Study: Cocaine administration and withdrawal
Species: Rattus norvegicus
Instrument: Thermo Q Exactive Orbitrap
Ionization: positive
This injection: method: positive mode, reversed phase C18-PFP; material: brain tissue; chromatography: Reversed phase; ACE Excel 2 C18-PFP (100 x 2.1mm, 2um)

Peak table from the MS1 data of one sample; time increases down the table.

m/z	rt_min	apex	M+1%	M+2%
568.0	6.13	2.8e4	-	-
730.2	6.13	2.7e4	-	-
388.1	6.13	2.5e4	-	-
410.9	6.13	9.6e4	-	-
369.3	6.13	9.1e4	41	-
662.4	6.13	6.1e4	53	-
402.1	6.13	4.0e4	-	-
698.3	6.13	3.7e4	-	-
403.0	6.13	3.2e4	-	-
405.0	6.13	2.8e4	-	-
540.2	6.13	2.4e4	-	-
658.2	6.14	7.9e4	-	-
413.0	6.14	6.4e4	-	-
689.3	6.14	5.4e4	-	-
393.2	6.14	5.0e4	-	-
402.4	6.14	4.4e4	-	-
414.2	6.14	4.0e4	-	-
697.6	6.14	3.6e4	-	-
592.4	6.14	3.3e4	-	-
664.2	6.14	3.2e4	-	-
554.2	6.14	2.9e4	-	-
904.4	6.14	2.7e4	-	-
580.4	6.14	2.6e4	-	-
622.3	6.14	2.6e4	-	-
905.6	6.14	2.6e4	-	-
520.3	6.14	2.5e4	-	-
727.4	6.14	2.5e4	-	-
532.2	6.15	1.1e5	45	20
686.3	6.15	7.8e4	-	-
607.6	6.15	7.7e4	-	-
234.0	6.15	6.2e4	-	-
602.4	6.15	5.1e4	-	-
714.3	6.15	4.8e4	-	-
846.5	6.15	3.8e4	-	-
572.1	6.15	3.2e4	-	-
716.3	6.15	3.1e4	-	-
945.4	6.15	2.8e4	-	-
756.3	6.15	2.8e4	-	-
944.4	6.15	2.7e4	-	-
903.6	6.15	2.6e4	-	-
680.1	6.15	2.6e4	-	-
601.3	6.15	2.6e4	-	-
810.6	6.15	2.5e4	-	-
439.6	6.15	2.5e4	-	-
918.4	6.15	2.4e4	-	-
556.7	6.15	2.4e4	-	-
569.7	6.15	2.4e4	-	-
104.3	6.17	8.3e4	-	-
355.1	6.17	2.7e4	-	-
696.0	6.17	2.4e4	-	-
568.4	6.17	2.4e4	-	-
338.4	6.17	8.9e4	33	-
845.5	6.18	5.9e4	-	-
687.3	6.18	4.5e4	-	-
385.0	6.19	2.4e4	-	-
254.8	6.20	7.2e4	-	-
314.2	6.20	7.0e4	-	-
635.6	6.20	6.6e4	-	-
668.1	6.20	8.8e4	47	-
423.1	6.20	8.2e4	-	-
224.0	6.20	6.3e4	-	-
642.0	6.20	5.2e4	-	-
320.5	6.20	3.7e4	-	-
601.6	6.20	2.9e4	-	-
577.4	6.20	2.7e4	-	-
403.9	6.20	2.7e4	-	-
693.5	6.20	2.4e4	-	-
666.3	6.21	8.4e4	-	-
300.6	6.21	7.9e4	-	-
218.1	6.21	4.1e4	-	-
643.1	6.21	3.8e4	52	-
724.5	6.21	3.6e4	43	-
619.2	6.21	2.8e4	-	-
541.5	6.21	2.4e4	-	-
292.0	6.21	2.4e4	-	-
699.5	6.21	2.4e4	-	-
282.0	6.22	7.7e4	-	-
641.2	6.22	5.1e4	-	-
319.0	6.22	3.5e4	-	-
285.0	6.22	2.7e4	-	-
598.3	6.22	2.5e4	-	-
596.3	6.22	2.4e4	-	-
286.9	6.23	4.1e4	-	-
484.3	6.23	2.8e4	-	-
691.8	6.23	2.7e4	-	-
638.3	6.23	5.9e4	57	-
283.9	6.23	3.7e4	-	-
286.1	6.23	3.7e4	-	-
212.0	6.23	2.9e4	-	-
317.0	6.23	2.4e4	-	-
155.1	6.24	1.2e5	-	-
141.2	6.24	8.0e4	-	-
700.2	6.24	6.4e4	45	-
281.1	6.24	4.0e4	-	-
659.2	6.24	3.3e4	-	-
278.2	6.24	2.7e4	-	-
248.1	6.24	2.5e4	-	-
267.0	6.25	3.7e4	-	-
290.0	6.25	3.1e4	-	-
258.1	6.25	3.0e4	-	-
870.5	6.25	2.9e4	-	-
684.3	6.25	2.7e4	-	-
232.1	6.25	2.7e4	-	-
268.1	6.26	6.8e4	-	-
688.5	6.26	3.3e4	-	-
276.9	6.26	2.9e4	-	-
233.0	6.26	2.8e4	-	-
699.0	6.26	2.4e4	-	-
365.0	6.26	2.4e4	-	-
204.1	6.26	7.7e4	-	-
322.8	6.26	3.3e4	-	-
266.0	6.26	2.9e4	-	-
311.0	6.26	2.8e4	-	-
306.8	6.26	2.7e4	-	-
581.5	6.26	2.7e4	-	-
174.1	6.27	6.2e4	-	-
202.0	6.27	5.2e4	-	-
318.7	6.27	4.7e4	-	-
296.9	6.27	3.6e4	-	-
302.9	6.27	2.7e4	-	-
391.1	6.27	2.6e4	-	-
320.0	6.27	2.5e4	-	-
536.1	6.27	2.5e4	-	-
290.9	6.27	2.4e4	-	-
513.9	6.27	2.4e4	-	-
105.1	6.28	5.4e4	-	-
320.6	6.28	4.8e4	-	-
253.0	6.28	4.1e4	-	-
306.1	6.28	3.6e4	-	-
318.1	6.28	3.4e4	-	-
219.0	6.28	3.0e4	-	-
324.8	6.28	2.8e4	-	-
918.0	6.28	2.6e4	-	-
316.8	6.28	2.6e4	-	-
172.2	6.28	1.0e5	-	-
220.0	6.28	5.3e4	-	-
279.0	6.28	3.9e4	-	-
237.1	6.28	3.6e4	-	-
216.2	6.28	3.6e4	-	-
307.9	6.28	3.3e4	-	-
128.2	6.28	2.7e4	-	-
581.9	6.28	2.4e4	-	-
116.2	6.29	9.3e4	-	-
297.8	6.29	3.9e4	-	-
293.9	6.29	3.5e4	-	-
252.1	6.29	3.4e4	-	-
254.2	6.29	3.3e4	-	-
311.7	6.29	3.0e4	-	-
304.9	6.29	2.9e4	-	-
239.0	6.29	2.8e4	-	-
427.9	6.29	2.8e4	-	-
227.1	6.29	2.6e4	-	-
298.9	6.29	2.5e4	-	-
305.8	6.29	2.5e4	-	-
303.8	6.29	2.4e4	-	-
304.0	6.30	3.8e4	-	-
221.1	6.30	3.1e4	-	-
250.1	6.30	3.0e4	-	-
447.6	6.30	2.7e4	-	-
225.0	6.30	2.5e4	-	-
518.6	6.30	2.7e4	-	-
246.1	6.30	2.7e4	-	-
440.5	6.30	2.4e4	-	-
295.0	6.31	8.8e4	-	-
295.8	6.31	6.6e4	-	-
223.1	6.31	4.8e4	-	-
236.1	6.31	3.1e4	-	-
547.7	6.31	2.4e4	-	-
292.9	6.32	3.7e4	-	-
308.9	6.32	3.1e4	-	-
280.0	6.32	3.5e4	-	-
309.7	6.32	3.0e4	-	-
193.3	6.33	4.5e4	-	-
394.9	6.34	3.0e4	41	-
210.9	6.40	6.1e4	-	-
211.9	6.41	4.6e4	-	-
209.2	6.43	7.0e4	-	-
259.8	6.43	2.6e4	-	-
95.9	6.50	1.1e5	-	-
95.4	6.56	3.2e4	-	-
